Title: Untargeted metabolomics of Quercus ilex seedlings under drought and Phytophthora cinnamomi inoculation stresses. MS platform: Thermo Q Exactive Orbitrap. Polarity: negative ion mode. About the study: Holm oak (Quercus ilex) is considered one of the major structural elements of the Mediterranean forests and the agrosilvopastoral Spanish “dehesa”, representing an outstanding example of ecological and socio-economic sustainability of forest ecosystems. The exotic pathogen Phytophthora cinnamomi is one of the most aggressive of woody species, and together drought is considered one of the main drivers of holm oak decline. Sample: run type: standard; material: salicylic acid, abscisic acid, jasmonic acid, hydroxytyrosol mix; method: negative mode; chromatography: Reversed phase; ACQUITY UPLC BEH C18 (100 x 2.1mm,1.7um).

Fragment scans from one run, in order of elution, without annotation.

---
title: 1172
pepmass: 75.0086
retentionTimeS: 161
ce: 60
masses: [75.0088,72.9931]
heights: [999,48]

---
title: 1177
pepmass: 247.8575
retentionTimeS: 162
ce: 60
masses: [78.9591,247.8580,191.9326,68.9956,218.2110]
heights: [999,794,66,50,32]

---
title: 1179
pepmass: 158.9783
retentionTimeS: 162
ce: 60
masses: [102.9886,130.9838,141.8904,68.9955,78.9590,86.9939]
heights: [999,799,292,216,207,135]

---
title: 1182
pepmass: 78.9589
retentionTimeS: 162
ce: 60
masses: [78.9591,62.9642]
heights: [999,8]

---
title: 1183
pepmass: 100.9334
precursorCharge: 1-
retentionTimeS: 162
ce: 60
masses: [100.9336,83.9309,57.0343]
heights: [999,156,33]

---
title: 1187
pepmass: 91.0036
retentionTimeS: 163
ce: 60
masses: [55.1928]
heights: [999]

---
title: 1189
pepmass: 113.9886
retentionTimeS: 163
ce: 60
masses: [68.9958,69.9991,113.9889]
heights: [999,981,48]

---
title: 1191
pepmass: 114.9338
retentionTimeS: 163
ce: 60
masses: [68.9958,114.9340,97.9313,69.9992,78.9591]
heights: [999,171,145,37,31]

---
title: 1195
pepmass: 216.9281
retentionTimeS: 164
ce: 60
masses: [78.9590,96.9696,96.9604,198.9182]
heights: [999,436,60,22]

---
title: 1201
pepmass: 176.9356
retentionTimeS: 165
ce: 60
masses: [78.9590,158.9253,176.9357]
heights: [999,80,54]

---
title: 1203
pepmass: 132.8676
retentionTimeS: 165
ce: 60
masses: [96.9696,78.9590,132.8678,71.0136,115.9208,74.1042]
heights: [999,968,919,82,47,26]

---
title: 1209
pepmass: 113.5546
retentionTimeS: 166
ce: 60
masses: [68.9958,69.9991]
heights: [999,943]
